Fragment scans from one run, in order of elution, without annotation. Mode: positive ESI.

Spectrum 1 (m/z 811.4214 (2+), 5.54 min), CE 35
665.958 [7], 666.574 [11], 680.380 [60], 681.333 [4], 723.053 [16], 728.132 [5], 736.413 [25], 737.052 [100], 737.973 [6], 788.499 [22], 793.711 [7], 995.455 [4], 1065.490 [3], 1066.477 [6], 1164.524 [7], 1165.557 [21], 1166.583 [6], 1222.591 [8]

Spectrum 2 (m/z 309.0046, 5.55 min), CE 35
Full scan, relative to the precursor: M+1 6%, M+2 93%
175.057 [3], 176.103 [6], 202.028 [10], 202.989 [19], 209.125 [8], 210.146 [9], 239.027 [4], 244.045 [10], 245.073 [87], 246.038 [12], 266.041 [11], 266.966 [26], 280.079 [9], 281.036 [100]

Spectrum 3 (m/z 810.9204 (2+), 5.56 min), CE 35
666.002 [12], 680.050 [44], 680.852 [4], 722.538 [13], 727.764 [5], 736.532 [100], 737.407 [9], 787.915 [13], 788.631 [8], 793.128 [8], 994.429 [4], 1065.473 [8], 1066.451 [4], 1164.479 [15], 1165.554 [9], 1221.463 [8], 1222.457 [4]

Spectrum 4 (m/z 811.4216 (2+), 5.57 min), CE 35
666.234 [11], 666.950 [7], 680.280 [65], 681.098 [17], 723.052 [20], 727.925 [6], 728.666 [8], 736.813 [100], 737.478 [47], 788.373 [17], 789.064 [7], 793.609 [12], 794.612 [7], 1066.439 [13], 1164.555 [10], 1165.476 [17], 1166.555 [8], 1222.565 [8]

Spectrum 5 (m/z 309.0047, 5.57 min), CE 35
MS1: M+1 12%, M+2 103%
175.007 [5], 176.082 [6], 202.031 [13], 203.046 [22], 209.255 [9], 210.171 [9], 244.096 [12], 245.083 [94], 246.169 [16], 265.978 [12], 266.939 [34], 280.031 [13], 281.040 [100]

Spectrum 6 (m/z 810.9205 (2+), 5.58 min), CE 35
666.056 [12], 680.050 [49], 680.965 [4], 722.623 [12], 727.762 [5], 736.603 [100], 788.066 [17], 793.195 [7], 994.404 [4], 1065.536 [6], 1164.550 [15], 1165.541 [8], 1221.491 [6], 1222.546 [4]

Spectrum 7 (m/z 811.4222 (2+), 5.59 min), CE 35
666.324 [14], 680.264 [54], 680.977 [16], 722.818 [14], 723.575 [4], 728.121 [7], 736.778 [100], 737.434 [33], 788.301 [14], 788.971 [8], 793.250 [5], 793.944 [9], 1065.460 [6], 1066.475 [6], 1164.498 [8], 1165.496 [22], 1166.514 [6], 1222.463 [8]

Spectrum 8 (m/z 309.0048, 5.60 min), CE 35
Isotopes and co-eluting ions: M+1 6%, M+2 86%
174.927 [5], 176.039 [7], 181.150 [3], 202.010 [11], 202.930 [20], 209.104 [9], 210.156 [10], 244.142 [13], 245.060 [95], 246.155 [16], 265.897 [12], 266.924 [37], 280.009 [10], 281.099 [100]

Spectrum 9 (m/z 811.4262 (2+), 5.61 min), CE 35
666.244 [12], 680.230 [43], 680.992 [16], 722.781 [11], 723.575 [5], 728.132 [6], 736.778 [100], 737.449 [31], 788.505 [23], 793.704 [11], 802.065 [5], 995.469 [5], 1065.523 [4], 1066.534 [7], 1164.477 [8], 1165.510 [17], 1166.556 [4], 1222.516 [8]

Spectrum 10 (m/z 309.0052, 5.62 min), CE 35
174.979 [6], 175.960 [6], 181.104 [4], 202.025 [12], 203.002 [26], 209.099 [9], 210.129 [9], 244.006 [11], 245.027 [90], 246.048 [14], 265.956 [14], 266.961 [35], 280.008 [11], 281.027 [100]

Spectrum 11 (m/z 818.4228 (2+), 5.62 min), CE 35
665.969 [17], 679.997 [56], 722.436 [13], 736.192 [47], 736.935 [24], 744.374 [16], 777.770 [44], 778.449 [16], 786.586 [100], 801.108 [23], 994.395 [12], 1065.408 [21], 1066.571 [9], 1164.475 [44], 1165.509 [18], 1221.401 [13], 1222.586 [11], 1358.486 [9]

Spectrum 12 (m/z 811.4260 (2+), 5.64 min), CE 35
666.326 [14], 667.022 [4], 679.781 [5], 680.478 [49], 681.366 [5], 722.881 [12], 728.069 [6], 736.951 [100], 737.998 [5], 788.561 [25], 793.844 [11], 1065.631 [6], 1066.492 [5], 1164.537 [8], 1165.525 [18], 1166.514 [4], 1221.446 [4], 1222.505 [8]

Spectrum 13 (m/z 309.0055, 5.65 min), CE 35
175.044 [6], 176.011 [5], 201.961 [11], 203.000 [20], 209.200 [8], 210.176 [7], 244.033 [12], 245.067 [91], 246.106 [14], 265.899 [11], 266.913 [35], 279.950 [9], 280.998 [100]

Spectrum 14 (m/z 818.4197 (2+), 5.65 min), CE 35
472.189 [11], 666.045 [22], 679.995 [85], 722.534 [13], 736.546 [100], 744.202 [14], 778.031 [79], 786.363 [85], 787.044 [62], 801.035 [34], 994.481 [13], 1065.393 [32], 1066.493 [9], 1136.478 [8], 1164.472 [56], 1165.641 [26], 1221.580 [20], 1358.655 [9]

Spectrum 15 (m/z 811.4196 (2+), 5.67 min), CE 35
666.256 [10], 666.971 [6], 680.168 [46], 681.055 [21], 722.801 [16], 728.000 [6], 736.779 [100], 737.494 [34], 788.288 [20], 789.151 [8], 793.648 [9], 802.072 [7], 995.446 [6], 1066.495 [6], 1164.531 [8], 1165.564 [16], 1166.549 [7], 1222.602 [6]

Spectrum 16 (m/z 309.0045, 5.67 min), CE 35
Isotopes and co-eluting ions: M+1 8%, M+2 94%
175.010 [4], 176.089 [4], 181.148 [4], 201.964 [12], 202.990 [18], 209.071 [11], 210.086 [9], 244.044 [14], 245.045 [91], 246.141 [14], 265.915 [13], 266.940 [40], 280.150 [19], 281.061 [100], 282.070 [4]

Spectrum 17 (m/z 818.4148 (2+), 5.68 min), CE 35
666.023 [16], 680.072 [52], 722.616 [9], 736.540 [62], 737.443 [9], 744.643 [20], 777.946 [37], 778.750 [9], 786.655 [100], 787.449 [12], 801.244 [16], 808.376 [8], 994.457 [8], 1065.430 [14], 1164.514 [32], 1165.558 [19], 1221.600 [15], 1222.557 [7]

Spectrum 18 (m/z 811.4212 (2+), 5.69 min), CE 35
666.218 [14], 666.991 [5], 680.240 [53], 680.989 [13], 722.961 [17], 728.331 [4], 736.774 [100], 737.490 [30], 788.469 [22], 793.680 [10], 802.126 [4], 1065.450 [5], 1066.510 [7], 1164.474 [9], 1165.505 [17], 1166.626 [6], 1221.569 [3], 1222.541 [8]

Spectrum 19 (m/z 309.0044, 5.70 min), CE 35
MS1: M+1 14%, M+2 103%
175.052 [5], 176.057 [4], 181.169 [4], 201.967 [12], 202.952 [22], 209.065 [9], 210.112 [11], 244.130 [13], 245.071 [97], 246.144 [13], 265.947 [11], 266.981 [37], 280.198 [15], 281.039 [100]

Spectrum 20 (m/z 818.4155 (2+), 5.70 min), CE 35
472.259 [9], 642.355 [7], 665.970 [18], 680.004 [60], 722.324 [7], 736.227 [39], 736.897 [24], 744.497 [15], 777.777 [36], 778.457 [17], 786.571 [100], 801.178 [29], 994.472 [8], 1065.474 [14], 1164.505 [43], 1165.544 [14], 1221.494 [15], 1358.555 [7]

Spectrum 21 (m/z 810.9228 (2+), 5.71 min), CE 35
665.823 [11], 666.622 [13], 680.058 [80], 680.916 [9], 722.405 [13], 723.109 [15], 727.678 [6], 736.309 [100], 737.047 [79], 788.067 [32], 793.151 [16], 794.009 [7], 1065.459 [12], 1066.486 [7], 1164.514 [31], 1165.483 [19], 1221.524 [14], 1222.496 [10]

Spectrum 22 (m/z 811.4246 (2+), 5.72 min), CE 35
666.165 [12], 679.874 [18], 680.509 [37], 722.715 [13], 728.142 [5], 736.727 [100], 737.484 [19], 788.157 [13], 789.038 [8], 793.656 [8], 801.796 [4], 1065.425 [6], 1066.510 [6], 1164.451 [12], 1165.501 [15], 1166.521 [4], 1221.515 [6], 1222.567 [7]

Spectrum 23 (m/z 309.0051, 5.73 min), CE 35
175.007 [4], 176.033 [7], 201.985 [13], 203.050 [22], 209.083 [10], 210.077 [12], 244.030 [9], 245.077 [99], 246.137 [17], 266.011 [14], 267.040 [29], 280.167 [14], 281.061 [100]

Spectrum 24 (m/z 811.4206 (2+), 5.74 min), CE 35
666.133 [9], 667.052 [4], 680.227 [45], 680.981 [14], 722.802 [11], 723.519 [4], 728.112 [5], 736.903 [100], 788.317 [16], 789.046 [5], 793.566 [9], 1065.454 [4], 1066.475 [6], 1164.567 [7], 1165.494 [16], 1166.456 [4], 1221.659 [4], 1222.604 [6]

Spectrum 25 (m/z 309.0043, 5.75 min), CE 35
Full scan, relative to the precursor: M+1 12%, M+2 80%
175.055 [4], 175.974 [7], 181.115 [3], 201.925 [12], 202.986 [22], 209.091 [11], 210.185 [10], 244.257 [17], 245.083 [92], 246.093 [17], 265.959 [11], 266.965 [35], 280.097 [11], 281.046 [100]

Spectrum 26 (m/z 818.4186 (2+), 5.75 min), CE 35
472.229 [7], 665.926 [12], 679.971 [60], 687.880 [13], 722.576 [15], 736.541 [65], 744.732 [19], 777.851 [37], 778.519 [12], 786.653 [100], 801.086 [18], 994.415 [8], 1065.522 [13], 1066.582 [6], 1164.512 [42], 1165.666 [14], 1221.468 [11], 1358.643 [8]

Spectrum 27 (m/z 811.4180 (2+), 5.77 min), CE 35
665.935 [7], 666.558 [11], 679.997 [16], 680.600 [53], 722.914 [18], 728.120 [6], 736.773 [100], 737.579 [40], 788.569 [25], 793.598 [8], 995.402 [4], 1065.454 [4], 1066.529 [10], 1164.522 [9], 1165.541 [21], 1166.512 [7], 1222.542 [8], 1223.571 [3]

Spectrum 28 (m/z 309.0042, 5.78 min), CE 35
174.931 [7], 175.960 [5], 181.136 [3], 201.969 [13], 203.055 [25], 209.102 [9], 210.095 [9], 244.174 [11], 245.056 [99], 246.118 [15], 265.944 [10], 266.961 [33], 280.181 [13], 281.072 [100]

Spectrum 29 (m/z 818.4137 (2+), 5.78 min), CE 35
472.299 [15], 666.052 [28], 680.050 [89], 687.987 [17], 722.584 [20], 736.286 [71], 736.969 [68], 744.478 [28], 777.842 [74], 778.602 [46], 786.330 [100], 787.035 [93], 801.114 [28], 994.414 [26], 1065.450 [29], 1164.505 [65], 1165.575 [41], 1221.497 [24]

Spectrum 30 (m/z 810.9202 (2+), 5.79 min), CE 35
665.879 [18], 666.493 [16], 680.039 [88], 680.924 [8], 722.643 [23], 727.768 [10], 736.329 [100], 736.946 [96], 788.037 [26], 788.965 [8], 793.116 [14], 793.962 [6], 994.469 [7], 1065.498 [15], 1164.534 [36], 1165.552 [18], 1221.536 [14], 1222.511 [8]

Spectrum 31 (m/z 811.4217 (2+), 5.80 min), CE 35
666.366 [18], 680.240 [50], 680.902 [14], 722.825 [14], 728.202 [7], 736.768 [100], 737.469 [32], 788.551 [23], 793.606 [8], 802.109 [6], 995.453 [4], 1065.379 [6], 1066.475 [7], 1164.466 [8], 1165.510 [21], 1166.498 [7], 1221.696 [4], 1222.597 [9]

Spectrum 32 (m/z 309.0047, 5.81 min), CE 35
175.018 [4], 176.134 [5], 181.096 [3], 202.043 [10], 203.072 [20], 209.102 [7], 210.126 [10], 244.208 [14], 245.069 [82], 246.050 [13], 266.014 [12], 266.950 [29], 280.102 [14], 281.001 [100]

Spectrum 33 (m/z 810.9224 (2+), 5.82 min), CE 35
666.093 [12], 680.081 [50], 680.982 [4], 722.599 [14], 727.777 [5], 736.559 [100], 737.391 [9], 788.131 [18], 793.103 [7], 994.358 [4], 1065.450 [7], 1066.537 [3], 1164.488 [16], 1165.518 [10], 1221.552 [7], 1222.575 [4]

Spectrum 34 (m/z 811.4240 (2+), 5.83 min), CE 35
666.208 [13], 680.237 [47], 680.956 [15], 722.754 [14], 723.508 [5], 728.145 [6], 736.767 [100], 737.455 [31], 788.321 [16], 788.960 [8], 793.755 [10], 802.071 [4], 1065.515 [4], 1066.440 [6], 1164.580 [10], 1165.521 [19], 1166.502 [6], 1222.563 [8]

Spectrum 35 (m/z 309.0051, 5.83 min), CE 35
175.124 [6], 176.091 [6], 181.051 [3], 202.001 [17], 202.977 [24], 209.094 [11], 210.100 [9], 244.209 [12], 245.054 [92], 246.051 [15], 265.947 [14], 266.979 [37], 280.115 [18], 281.019 [100]

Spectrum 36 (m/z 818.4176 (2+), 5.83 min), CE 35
665.767 [11], 666.471 [9], 680.042 [50], 688.070 [10], 722.572 [12], 727.651 [9], 736.319 [46], 736.968 [19], 744.179 [9], 777.952 [44], 786.576 [100], 800.661 [10], 801.581 [11], 994.359 [8], 1065.419 [14], 1164.476 [36], 1165.591 [15], 1221.471 [12]

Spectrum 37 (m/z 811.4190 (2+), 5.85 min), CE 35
666.273 [17], 680.359 [56], 681.455 [4], 722.873 [10], 723.496 [5], 736.776 [100], 737.481 [31], 788.430 [24], 793.653 [8], 802.038 [6], 995.410 [5], 1065.454 [5], 1066.453 [9], 1164.434 [9], 1165.501 [21], 1166.512 [6], 1221.756 [5], 1222.539 [7]

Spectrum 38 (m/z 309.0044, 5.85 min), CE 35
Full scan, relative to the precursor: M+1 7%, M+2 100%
175.032 [4], 175.919 [6], 201.918 [12], 203.082 [20], 209.194 [8], 210.161 [9], 244.041 [9], 245.033 [100], 246.126 [14], 265.904 [14], 266.925 [40], 280.130 [13], 281.005 [96], 282.016 [3]

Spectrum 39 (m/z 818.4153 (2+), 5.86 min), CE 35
571.259 [7], 666.016 [14], 680.066 [52], 722.571 [16], 727.601 [7], 736.299 [49], 736.909 [18], 744.330 [16], 778.018 [56], 786.568 [100], 800.744 [7], 801.516 [11], 994.410 [11], 1065.504 [16], 1066.562 [7], 1164.471 [38], 1165.531 [18], 1221.563 [18]

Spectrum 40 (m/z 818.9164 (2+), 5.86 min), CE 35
472.280 [10], 666.586 [9], 679.815 [26], 680.460 [29], 688.096 [11], 722.314 [9], 736.307 [44], 737.008 [38], 777.839 [32], 778.557 [23], 786.636 [100], 787.527 [10], 801.186 [18], 994.454 [9], 1065.493 [19], 1164.535 [38], 1165.521 [22], 1221.455 [13]

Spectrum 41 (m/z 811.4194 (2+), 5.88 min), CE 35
666.201 [14], 667.102 [3], 680.333 [45], 723.037 [14], 728.085 [4], 736.998 [100], 738.013 [8], 788.289 [11], 788.936 [6], 793.606 [9], 1065.473 [3], 1066.432 [5], 1164.538 [9], 1165.545 [14], 1166.427 [5], 1222.507 [7]

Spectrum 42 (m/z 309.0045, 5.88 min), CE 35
174.994 [5], 176.028 [5], 202.007 [13], 203.066 [23], 209.138 [10], 210.189 [10], 244.064 [9], 245.060 [87], 246.143 [14], 266.004 [11], 267.072 [32], 280.126 [14], 281.056 [100]

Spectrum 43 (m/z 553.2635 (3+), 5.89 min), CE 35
425.785 [24], 457.058 [16], 481.309 [18], 532.064 [15], 533.277 [21], 538.588 [14], 541.807 [31], 547.590 [13], 575.490 [34], 622.006 [21], 632.021 [55], 676.535 [26], 681.934 [19], 690.539 [100], 691.499 [16], 701.525 [20], 733.068 [27], 746.839 [13]

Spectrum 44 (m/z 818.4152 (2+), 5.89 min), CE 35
472.324 [10], 665.810 [10], 679.846 [50], 680.494 [22], 722.353 [9], 736.248 [46], 736.926 [23], 744.613 [11], 778.065 [59], 786.085 [8], 786.723 [100], 801.267 [20], 994.421 [12], 1065.418 [20], 1164.527 [41], 1165.545 [25], 1221.483 [16], 1358.629 [13]

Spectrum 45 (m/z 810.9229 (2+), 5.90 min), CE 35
666.034 [18], 679.809 [48], 680.462 [45], 722.293 [9], 723.012 [11], 727.669 [8], 736.263 [100], 736.990 [89], 788.165 [28], 793.182 [13], 801.669 [8], 994.404 [7], 1065.544 [14], 1066.562 [7], 1164.586 [30], 1165.560 [17], 1221.573 [11], 1222.637 [8]

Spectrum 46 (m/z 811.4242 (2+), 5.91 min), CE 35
666.193 [12], 680.260 [44], 680.982 [11], 723.094 [11], 728.033 [6], 736.906 [100], 737.909 [5], 788.482 [17], 793.588 [9], 802.171 [3], 995.475 [4], 1065.424 [4], 1066.548 [6], 1164.659 [8], 1165.536 [17], 1166.492 [6], 1221.569 [4], 1222.514 [6]

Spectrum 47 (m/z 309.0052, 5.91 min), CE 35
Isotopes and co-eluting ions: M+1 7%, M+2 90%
175.016 [5], 176.049 [5], 201.979 [11], 203.041 [20], 209.169 [8], 210.193 [8], 244.066 [9], 245.045 [86], 246.145 [12], 265.941 [13], 266.914 [31], 280.235 [15], 281.018 [100]

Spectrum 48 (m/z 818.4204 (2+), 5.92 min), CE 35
472.196 [16], 666.068 [24], 680.049 [93], 722.660 [29], 727.654 [15], 736.336 [84], 736.984 [37], 744.249 [17], 778.083 [80], 786.349 [100], 786.956 [67], 801.514 [22], 994.365 [16], 1065.448 [24], 1164.446 [79], 1165.587 [26], 1221.475 [20], 1358.569 [12]

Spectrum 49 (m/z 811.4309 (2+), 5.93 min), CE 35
666.241 [10], 680.239 [36], 680.982 [12], 722.780 [10], 723.461 [5], 728.153 [6], 736.924 [100], 737.935 [5], 788.510 [22], 793.674 [9], 802.189 [4], 1065.399 [4], 1066.461 [7], 1164.519 [6], 1165.548 [16], 1166.540 [4], 1222.485 [8]

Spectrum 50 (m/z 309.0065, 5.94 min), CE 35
175.036 [5], 176.073 [4], 201.999 [10], 202.967 [20], 209.197 [9], 210.143 [11], 244.021 [9], 245.055 [92], 246.053 [16], 265.937 [12], 266.955 [29], 280.205 [12], 281.057 [100]

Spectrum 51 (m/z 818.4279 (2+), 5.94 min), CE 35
472.393 [8], 665.982 [17], 680.037 [45], 687.913 [9], 722.389 [7], 736.323 [42], 736.979 [20], 744.475 [17], 777.890 [33], 778.541 [12], 786.589 [100], 801.140 [20], 994.385 [11], 1065.482 [15], 1164.479 [42], 1165.588 [15], 1221.534 [15], 1358.523 [10]

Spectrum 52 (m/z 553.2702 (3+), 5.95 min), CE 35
426.019 [20], 451.509 [13], 457.120 [15], 481.429 [12], 533.631 [18], 538.450 [16], 541.800 [36], 547.482 [11], 575.473 [34], 621.692 [12], 631.840 [32], 632.529 [16], 676.469 [21], 681.604 [16], 690.554 [100], 701.571 [28], 733.606 [13], 746.769 [12]

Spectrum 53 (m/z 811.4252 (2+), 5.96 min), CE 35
666.238 [14], 680.280 [53], 680.981 [18], 722.719 [12], 723.448 [8], 728.023 [6], 736.779 [100], 737.499 [33], 788.530 [29], 793.711 [13], 802.108 [4], 995.483 [4], 1065.437 [6], 1066.532 [7], 1164.560 [9], 1165.555 [19], 1166.528 [7], 1222.497 [9]

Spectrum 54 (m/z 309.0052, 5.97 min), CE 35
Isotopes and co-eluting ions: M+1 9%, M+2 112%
175.011 [6], 176.058 [5], 181.171 [3], 201.975 [12], 203.010 [23], 209.136 [10], 210.085 [9], 244.166 [11], 245.100 [100], 246.175 [13], 265.957 [9], 266.972 [36], 279.924 [11], 280.982 [99]

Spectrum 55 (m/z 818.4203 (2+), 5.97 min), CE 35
472.263 [8], 665.847 [16], 680.034 [41], 722.541 [15], 728.074 [9], 736.543 [69], 744.425 [10], 777.782 [32], 778.428 [15], 786.635 [100], 795.657 [7], 800.896 [9], 994.433 [13], 1065.513 [16], 1164.600 [42], 1165.673 [18], 1221.481 [15], 1222.533 [8]

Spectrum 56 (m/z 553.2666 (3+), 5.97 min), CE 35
457.128 [33], 460.672 [20], 481.068 [22], 532.307 [41], 533.600 [33], 541.836 [44], 575.502 [53], 622.015 [35], 630.479 [23], 631.767 [58], 632.540 [44], 676.236 [21], 676.865 [41], 681.626 [29], 690.281 [96], 691.014 [100], 701.533 [33], 733.016 [41]

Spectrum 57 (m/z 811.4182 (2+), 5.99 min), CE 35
666.212 [8], 679.847 [8], 680.456 [46], 723.063 [11], 728.121 [4], 736.939 [100], 737.899 [4], 788.313 [14], 789.101 [8], 793.656 [9], 802.126 [3], 1065.404 [4], 1066.522 [5], 1164.738 [7], 1165.590 [13], 1166.512 [4], 1222.545 [6]

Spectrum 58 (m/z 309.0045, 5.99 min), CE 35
174.888 [5], 176.040 [4], 201.962 [12], 202.967 [20], 209.149 [10], 210.170 [9], 244.099 [12], 245.084 [90], 246.125 [12], 265.998 [14], 267.032 [34], 280.063 [11], 281.016 [100]

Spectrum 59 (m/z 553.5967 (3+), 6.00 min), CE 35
425.805 [15], 457.287 [17], 460.492 [12], 489.491 [11], 538.409 [14], 541.930 [37], 547.400 [13], 575.450 [30], 621.995 [22], 631.979 [51], 632.846 [15], 676.575 [32], 681.718 [13], 690.558 [100], 691.483 [17], 701.583 [25], 733.023 [24], 746.977 [14]

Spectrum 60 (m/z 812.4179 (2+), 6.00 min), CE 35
666.884 [7], 667.526 [8], 680.486 [27], 681.328 [49], 722.721 [4], 723.826 [15], 729.033 [5], 736.995 [43], 737.893 [100], 789.465 [25], 794.764 [8], 802.977 [5], 1067.514 [4], 1068.555 [6], 1165.529 [12], 1166.461 [9], 1167.528 [14], 1223.633 [5]

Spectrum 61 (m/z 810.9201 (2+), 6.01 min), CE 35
666.046 [23], 679.595 [6], 680.247 [86], 722.484 [21], 736.393 [100], 737.101 [76], 788.095 [28], 788.990 [8], 792.799 [5], 793.424 [9], 801.590 [8], 994.485 [11], 1065.389 [14], 1066.507 [7], 1164.447 [30], 1165.446 [17], 1221.519 [13], 1222.578 [9]

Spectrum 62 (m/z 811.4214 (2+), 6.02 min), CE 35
666.394 [13], 680.289 [41], 681.061 [11], 722.947 [11], 728.129 [4], 736.925 [100], 788.544 [18], 793.671 [10], 801.881 [3], 995.480 [3], 1065.480 [4], 1066.581 [6], 1164.509 [7], 1165.502 [16], 1166.490 [5], 1222.557 [6]

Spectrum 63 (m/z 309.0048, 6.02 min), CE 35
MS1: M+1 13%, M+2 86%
175.051 [3], 176.082 [6], 202.020 [10], 203.081 [17], 209.068 [8], 210.168 [9], 244.060 [10], 245.061 [87], 246.040 [13], 265.997 [12], 266.996 [32], 280.023 [10], 281.039 [100]

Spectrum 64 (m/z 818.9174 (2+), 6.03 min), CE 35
472.197 [19], 666.028 [24], 680.056 [87], 687.947 [17], 722.600 [28], 736.232 [82], 736.947 [67], 744.543 [22], 777.791 [73], 778.518 [44], 786.377 [100], 787.041 [88], 801.173 [31], 1065.441 [30], 1066.481 [17], 1164.464 [67], 1165.471 [40], 1221.425 [19]

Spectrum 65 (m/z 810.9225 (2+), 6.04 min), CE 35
665.813 [7], 666.492 [7], 680.056 [49], 680.942 [6], 722.583 [12], 728.070 [5], 736.544 [100], 737.394 [9], 788.067 [18], 793.229 [9], 994.521 [4], 1065.459 [7], 1066.506 [4], 1164.513 [17], 1165.511 [9], 1221.448 [7], 1222.493 [5]

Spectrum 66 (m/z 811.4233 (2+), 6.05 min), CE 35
666.216 [10], 666.918 [6], 680.268 [40], 680.976 [14], 722.614 [4], 723.291 [9], 736.816 [100], 737.516 [24], 788.484 [22], 793.304 [4], 794.076 [7], 802.104 [4], 1066.426 [7], 1164.553 [8], 1165.510 [17], 1166.468 [5], 1221.548 [4], 1222.537 [8]

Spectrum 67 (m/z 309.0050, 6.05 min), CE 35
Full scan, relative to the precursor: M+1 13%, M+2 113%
175.022 [5], 176.071 [5], 201.930 [8], 203.017 [20], 209.043 [9], 210.068 [8], 244.141 [11], 245.088 [90], 246.022 [13], 265.973 [10], 266.958 [37], 280.098 [12], 281.030 [100], 282.153 [3]

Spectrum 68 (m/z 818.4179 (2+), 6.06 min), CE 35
665.788 [11], 679.961 [47], 687.654 [7], 722.306 [10], 722.940 [7], 736.208 [40], 736.934 [24], 744.412 [10], 777.806 [35], 778.439 [17], 786.574 [100], 801.026 [20], 994.392 [13], 1065.499 [20], 1066.468 [7], 1164.473 [32], 1165.589 [15], 1221.497 [14]

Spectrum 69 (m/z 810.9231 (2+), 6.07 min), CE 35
665.768 [8], 666.453 [7], 679.790 [35], 680.427 [26], 722.535 [13], 727.717 [5], 736.560 [100], 737.413 [12], 787.791 [12], 788.551 [9], 793.114 [9], 1065.444 [8], 1066.415 [5], 1164.505 [17], 1165.548 [11], 1221.509 [8], 1222.512 [5]

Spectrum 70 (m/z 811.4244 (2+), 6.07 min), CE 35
666.203 [13], 680.257 [43], 680.967 [15], 722.770 [14], 723.443 [5], 727.994 [7], 736.779 [100], 737.471 [34], 788.272 [19], 789.114 [10], 793.653 [9], 802.454 [3], 995.446 [4], 1066.516 [9], 1164.507 [8], 1165.548 [20], 1166.528 [6], 1222.557 [8]

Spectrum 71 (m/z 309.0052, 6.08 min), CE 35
175.091 [5], 176.100 [5], 201.960 [10], 202.987 [21], 209.133 [9], 210.132 [8], 244.094 [9], 245.069 [89], 246.101 [14], 265.912 [10], 266.945 [37], 280.011 [11], 281.033 [100]

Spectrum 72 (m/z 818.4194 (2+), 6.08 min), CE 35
666.074 [24], 679.763 [45], 680.388 [27], 722.345 [15], 736.258 [95], 736.990 [37], 777.785 [58], 778.466 [25], 786.390 [100], 787.013 [73], 801.008 [31], 801.838 [13], 994.514 [18], 1065.398 [27], 1066.523 [14], 1164.527 [67], 1165.608 [29], 1221.464 [21]

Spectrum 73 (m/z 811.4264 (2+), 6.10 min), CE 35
666.221 [11], 666.906 [4], 679.799 [9], 680.481 [45], 681.412 [5], 723.001 [10], 736.905 [100], 738.006 [3], 788.486 [20], 793.688 [8], 1065.530 [3], 1066.513 [8], 1164.568 [7], 1165.510 [16], 1166.557 [5], 1222.542 [5]

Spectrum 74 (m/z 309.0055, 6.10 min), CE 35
175.133 [4], 176.036 [5], 202.018 [10], 202.985 [18], 209.048 [7], 210.203 [9], 244.187 [11], 245.059 [83], 246.047 [12], 266.009 [10], 267.044 [34], 280.093 [7], 281.037 [100]

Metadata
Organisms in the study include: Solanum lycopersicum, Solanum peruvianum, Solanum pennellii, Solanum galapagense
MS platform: LTQ-FT (Thermo Fisher Scientific)
Sample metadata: organism: Solanum pennellii; cultivar: LA0716; tissue: fruit
Study: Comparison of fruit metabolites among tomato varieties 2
